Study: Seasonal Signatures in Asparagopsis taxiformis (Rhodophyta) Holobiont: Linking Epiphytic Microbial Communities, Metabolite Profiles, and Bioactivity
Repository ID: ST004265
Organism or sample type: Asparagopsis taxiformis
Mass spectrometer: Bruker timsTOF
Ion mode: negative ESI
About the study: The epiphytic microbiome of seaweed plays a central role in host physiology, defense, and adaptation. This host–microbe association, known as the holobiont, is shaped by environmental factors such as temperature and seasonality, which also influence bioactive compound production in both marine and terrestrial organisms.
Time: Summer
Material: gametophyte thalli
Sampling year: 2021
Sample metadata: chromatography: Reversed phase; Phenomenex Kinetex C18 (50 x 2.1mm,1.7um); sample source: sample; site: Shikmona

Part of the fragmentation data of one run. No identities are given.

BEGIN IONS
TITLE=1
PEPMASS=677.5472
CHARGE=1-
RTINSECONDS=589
126.904 100
END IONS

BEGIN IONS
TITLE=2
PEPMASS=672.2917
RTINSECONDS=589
232.086 12
282.281 16
284.260 100
339.327 33
340.328 23
428.238 11
448.246 35
468.253 15
469.252 10
488.261 16
534.345 10
593.307 9
611.323 11
624.417 10
END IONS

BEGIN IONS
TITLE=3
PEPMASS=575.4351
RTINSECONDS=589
227.203 40
307.153 14
333.208 22
347.224 94
348.226 28
575.432 100
END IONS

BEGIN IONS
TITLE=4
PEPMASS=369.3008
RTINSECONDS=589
325.308 100
END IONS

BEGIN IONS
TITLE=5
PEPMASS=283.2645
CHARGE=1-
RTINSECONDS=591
283.264 100
END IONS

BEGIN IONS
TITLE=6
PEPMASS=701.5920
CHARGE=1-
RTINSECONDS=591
305.001 4
312.292 57
313.293 16
456.268 4
476.274 11
477.283 3
496.281 10
497.278 4
516.287 10
540.273 3
641.524 3
641.572 100
642.574 62
643.577 16
END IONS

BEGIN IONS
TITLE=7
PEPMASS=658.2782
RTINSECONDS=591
284.256 83
285.264 76
312.292 79
313.295 100
468.252 76
611.321 74
END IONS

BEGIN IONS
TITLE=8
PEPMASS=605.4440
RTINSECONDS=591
126.904 48
241.217 35
257.208 33
363.221 65
605.447 100
END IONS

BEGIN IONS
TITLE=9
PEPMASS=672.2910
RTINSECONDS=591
118.991 12
194.071 15
282.284 18
284.260 100
285.263 19
339.325 17
428.239 14
448.244 22
468.252 17
611.332 14
END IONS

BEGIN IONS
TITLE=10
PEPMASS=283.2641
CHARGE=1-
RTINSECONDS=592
236.806 1
283.264 100
END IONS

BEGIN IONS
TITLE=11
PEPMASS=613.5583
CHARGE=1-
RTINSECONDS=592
283.264 100
284.269 17
END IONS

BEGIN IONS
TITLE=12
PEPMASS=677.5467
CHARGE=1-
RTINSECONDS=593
126.905 100
END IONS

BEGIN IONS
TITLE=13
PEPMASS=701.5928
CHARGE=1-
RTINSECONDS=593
305.002 4
312.290 50
313.294 14
456.267 3
476.275 6
496.283 7
516.288 9
641.571 100
642.574 56
643.579 10
END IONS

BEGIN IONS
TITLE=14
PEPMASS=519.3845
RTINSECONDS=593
126.906 9
457.339 5
473.384 100
474.386 34
475.389 6
END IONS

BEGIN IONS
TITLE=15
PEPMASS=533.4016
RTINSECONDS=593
126.905 9
473.385 100
474.387 40
475.381 7
END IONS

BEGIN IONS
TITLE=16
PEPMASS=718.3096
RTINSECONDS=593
126.906 11
255.234 9
282.977 7
312.290 100
313.294 24
563.383 8
END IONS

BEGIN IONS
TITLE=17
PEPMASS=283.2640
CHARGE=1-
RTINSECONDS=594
283.264 100
END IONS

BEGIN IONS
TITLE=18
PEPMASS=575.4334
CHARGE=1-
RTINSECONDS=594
241.217 100
242.221 16
333.211 19
334.215 7
575.434 77
END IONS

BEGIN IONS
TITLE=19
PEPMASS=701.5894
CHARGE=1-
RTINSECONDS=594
312.291 36
313.291 6
456.268 4
496.280 7
516.285 4
641.572 100
642.575 45
643.575 9
END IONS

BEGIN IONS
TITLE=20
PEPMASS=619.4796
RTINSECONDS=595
255.232 9
283.267 10
286.274 10
363.180 11
364.181 20
365.181 16
532.375 17
601.455 22
602.453 18
603.448 14
619.481 100
END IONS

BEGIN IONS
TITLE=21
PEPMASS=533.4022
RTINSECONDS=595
126.906 6
473.384 100
474.387 39
475.387 7
END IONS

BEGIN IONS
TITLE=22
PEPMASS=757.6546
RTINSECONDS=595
112.987 4
283.264 100
284.268 15
285.270 4
473.385 3
END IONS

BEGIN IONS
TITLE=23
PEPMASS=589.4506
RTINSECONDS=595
112.984 29
126.905 10
241.217 19
242.222 9
253.216 7
255.234 11
283.264 100
284.268 19
322.175 7
333.205 7
333.213 9
347.226 41
348.228 14
533.352 18
534.342 9
534.351 9
572.402 7
589.448 59
END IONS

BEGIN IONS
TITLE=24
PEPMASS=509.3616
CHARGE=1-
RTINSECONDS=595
126.904 100
363.182 48
END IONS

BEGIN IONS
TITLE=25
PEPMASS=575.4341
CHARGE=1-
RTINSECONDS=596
227.203 5
241.217 94
242.219 15
333.211 27
334.212 5
420.983 5
575.432 100
END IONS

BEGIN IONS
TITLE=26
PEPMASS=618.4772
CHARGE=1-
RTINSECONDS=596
126.906 5
283.262 4
284.270 12
285.270 9
363.187 29
364.182 16
374.233 4
531.374 16
532.375 18
533.368 5
601.450 16
602.457 8
616.461 13
616.486 8
618.476 100
END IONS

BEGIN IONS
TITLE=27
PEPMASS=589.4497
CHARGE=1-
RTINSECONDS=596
112.984 19
126.905 7
241.219 24
242.217 8
283.264 76
284.268 27
305.195 8
321.174 18
333.213 7
347.213 9
347.228 58
348.229 7
509.253 8
509.901 7
533.348 8
534.350 14
535.356 7
589.450 100
END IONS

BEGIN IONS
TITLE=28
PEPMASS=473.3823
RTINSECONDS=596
219.084 20
263.239 12
473.382 100
END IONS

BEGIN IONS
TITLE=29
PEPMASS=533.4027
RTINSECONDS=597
126.905 7
473.384 100
474.388 35
475.388 5
END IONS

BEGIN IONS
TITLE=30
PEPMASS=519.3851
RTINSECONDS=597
473.384 100
474.384 31
475.385 5
END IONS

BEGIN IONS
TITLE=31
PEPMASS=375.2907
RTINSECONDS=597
298.875 100
END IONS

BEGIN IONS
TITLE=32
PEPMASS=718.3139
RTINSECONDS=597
312.291 100
313.294 32
716.567 10
END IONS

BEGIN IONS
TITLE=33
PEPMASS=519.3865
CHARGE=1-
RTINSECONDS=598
387.278 5
448.071 5
473.383 100
474.386 26
475.384 5
END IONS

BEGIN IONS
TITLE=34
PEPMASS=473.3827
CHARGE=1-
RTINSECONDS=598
219.086 17
387.275 20
457.356 19
473.384 100
END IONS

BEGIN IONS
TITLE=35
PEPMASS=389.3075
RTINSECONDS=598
329.288 100
END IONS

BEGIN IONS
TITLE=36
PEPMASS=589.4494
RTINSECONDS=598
112.985 24
241.219 33
255.234 35
283.264 100
284.268 19
321.177 19
333.211 21
347.226 79
348.228 21
349.206 16
533.348 38
534.348 20
535.357 14
570.210 15
589.449 92
END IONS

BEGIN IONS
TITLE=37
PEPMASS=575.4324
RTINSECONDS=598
227.201 28
241.217 100
242.220 11
255.231 5
333.210 26
347.224 9
575.432 77
END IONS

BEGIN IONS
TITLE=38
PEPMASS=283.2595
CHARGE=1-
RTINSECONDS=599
247.121 100
END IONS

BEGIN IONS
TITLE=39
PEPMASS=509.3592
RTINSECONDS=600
433.264 100
END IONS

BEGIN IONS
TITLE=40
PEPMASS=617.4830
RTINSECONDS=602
126.905 22
283.267 10
284.268 15
285.268 12
309.267 10
363.185 100
364.187 22
531.371 71
532.375 34
533.370 20
561.368 8
601.452 72
602.447 30
603.450 10
604.433 9
617.485 22
END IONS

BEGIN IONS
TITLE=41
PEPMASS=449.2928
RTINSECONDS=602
363.185 100
364.185 41
365.184 19
433.262 52
434.262 25
END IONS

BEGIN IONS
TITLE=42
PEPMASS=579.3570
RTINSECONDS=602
126.904 96
533.350 100
534.357 77
END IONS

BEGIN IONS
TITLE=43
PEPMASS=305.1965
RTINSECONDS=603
145.069 44
219.086 100
289.168 66
305.201 69
END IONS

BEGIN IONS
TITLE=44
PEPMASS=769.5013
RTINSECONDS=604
126.905 100
152.998 3
255.235 5
767.483 8
769.500 30
END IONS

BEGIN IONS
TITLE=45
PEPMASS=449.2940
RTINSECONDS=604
283.267 8
363.185 100
364.183 44
365.182 17
433.262 85
434.265 17
435.260 15
END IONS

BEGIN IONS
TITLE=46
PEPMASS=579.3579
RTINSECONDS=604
126.906 35
533.352 100
535.325 45
END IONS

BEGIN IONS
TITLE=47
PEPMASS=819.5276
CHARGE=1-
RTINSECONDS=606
126.903 3
819.529 100
END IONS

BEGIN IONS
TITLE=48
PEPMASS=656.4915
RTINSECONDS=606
126.907 32
166.037 27
223.030 23
281.250 21
282.278 24
313.077 22
374.238 40
611.323 21
656.489 100
END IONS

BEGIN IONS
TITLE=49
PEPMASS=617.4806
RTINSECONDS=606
126.903 22
283.264 16
284.266 15
363.185 100
364.186 30
365.179 15
531.376 70
531.413 13
601.450 57
602.452 27
603.452 15
617.479 39
END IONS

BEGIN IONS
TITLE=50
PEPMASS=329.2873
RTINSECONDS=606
283.266 25
284.265 4
311.279 10
313.257 6
314.255 4
329.288 100
END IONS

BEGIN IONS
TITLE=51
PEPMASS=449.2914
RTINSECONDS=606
153.125 8
363.184 100
364.185 32
405.232 7
433.261 83
434.260 19
434.280 18
435.262 14
END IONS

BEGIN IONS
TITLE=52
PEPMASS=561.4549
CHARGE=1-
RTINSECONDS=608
101.061 5
112.987 5
461.363 6
501.418 17
502.411 6
502.420 6
509.258 5
561.454 100
END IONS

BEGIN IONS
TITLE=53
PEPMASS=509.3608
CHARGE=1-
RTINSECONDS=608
126.904 62
363.182 100
433.263 92
END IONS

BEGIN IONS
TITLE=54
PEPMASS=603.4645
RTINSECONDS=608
126.905 100
128.932 7
241.220 6
255.234 18
295.259 7
347.228 48
348.230 10
603.462 60
END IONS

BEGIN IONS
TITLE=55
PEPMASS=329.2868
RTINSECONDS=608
236.103 8
282.279 3
283.263 20
284.266 9
311.280 6
313.257 19
329.288 100
END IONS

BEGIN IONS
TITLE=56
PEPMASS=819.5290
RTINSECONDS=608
126.905 20
819.528 100
END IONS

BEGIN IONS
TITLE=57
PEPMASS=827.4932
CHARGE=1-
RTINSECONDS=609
229.196 16
230.200 3
235.083 4
253.092 14
273.186 83
274.188 13
275.202 100
276.206 18
509.274 12
510.277 5
511.291 40
512.294 7
767.472 9
END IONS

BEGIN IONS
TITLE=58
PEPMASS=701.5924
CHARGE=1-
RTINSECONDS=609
312.290 8
641.571 100
642.574 55
643.574 14
END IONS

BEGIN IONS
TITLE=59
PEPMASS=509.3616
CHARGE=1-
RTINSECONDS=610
363.180 100
364.186 80
433.264 53
END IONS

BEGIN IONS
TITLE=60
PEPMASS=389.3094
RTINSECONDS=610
329.286 100
END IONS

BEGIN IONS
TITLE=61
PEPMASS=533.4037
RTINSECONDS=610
473.384 100
474.387 33
475.385 5
END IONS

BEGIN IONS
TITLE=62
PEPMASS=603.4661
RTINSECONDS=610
126.905 100
255.236 15
256.227 7
335.179 8
335.193 7
347.227 30
348.229 12
603.466 74
END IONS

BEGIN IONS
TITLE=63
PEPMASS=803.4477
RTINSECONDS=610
126.905 23
249.186 27
275.203 58
803.455 100
END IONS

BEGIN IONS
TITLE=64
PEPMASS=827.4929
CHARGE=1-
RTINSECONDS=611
229.197 10
235.082 5
253.093 23
273.186 100
274.190 18
275.202 99
276.205 17
509.273 16
510.278 4
511.289 29
512.295 12
767.470 7
768.474 3
END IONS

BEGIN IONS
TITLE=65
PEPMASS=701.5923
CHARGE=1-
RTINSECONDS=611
312.292 8
313.292 5
641.571 100
642.573 45
643.570 8
END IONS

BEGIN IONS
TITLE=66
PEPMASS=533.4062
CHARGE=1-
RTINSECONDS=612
473.384 100
474.388 26
475.388 6
END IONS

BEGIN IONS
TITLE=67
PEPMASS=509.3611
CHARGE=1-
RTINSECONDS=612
126.905 64
364.187 100
433.266 63
END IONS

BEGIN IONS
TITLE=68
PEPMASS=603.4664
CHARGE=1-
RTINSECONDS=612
126.904 100
255.233 14
256.234 8
347.223 24
603.465 40
END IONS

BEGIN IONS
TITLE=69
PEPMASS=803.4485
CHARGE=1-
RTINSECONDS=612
126.906 37
235.081 31
249.185 100
253.096 18
264.198 16
275.201 68
276.205 26
511.289 17
803.450 88
END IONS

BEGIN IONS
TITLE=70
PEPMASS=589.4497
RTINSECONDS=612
112.985 12
239.200 9
241.217 68
255.231 19
256.234 9
283.264 21
284.270 19
333.206 13
347.226 43
528.423 13
533.355 23
534.359 10
587.457 15
587.471 14
589.449 100
END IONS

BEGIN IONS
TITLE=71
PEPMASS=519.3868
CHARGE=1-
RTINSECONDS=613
126.904 7
457.354 4
473.383 100
474.384 31
475.358 3
475.386 7
END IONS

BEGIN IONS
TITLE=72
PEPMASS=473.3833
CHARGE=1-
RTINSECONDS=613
219.087 14
309.277 12
387.273 9
457.350 10
473.383 100
END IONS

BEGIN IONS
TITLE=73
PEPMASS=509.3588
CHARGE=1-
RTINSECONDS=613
126.906 100
END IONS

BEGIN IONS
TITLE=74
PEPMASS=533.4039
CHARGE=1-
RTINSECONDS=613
126.906 4
473.384 100
474.387 38
475.387 7
END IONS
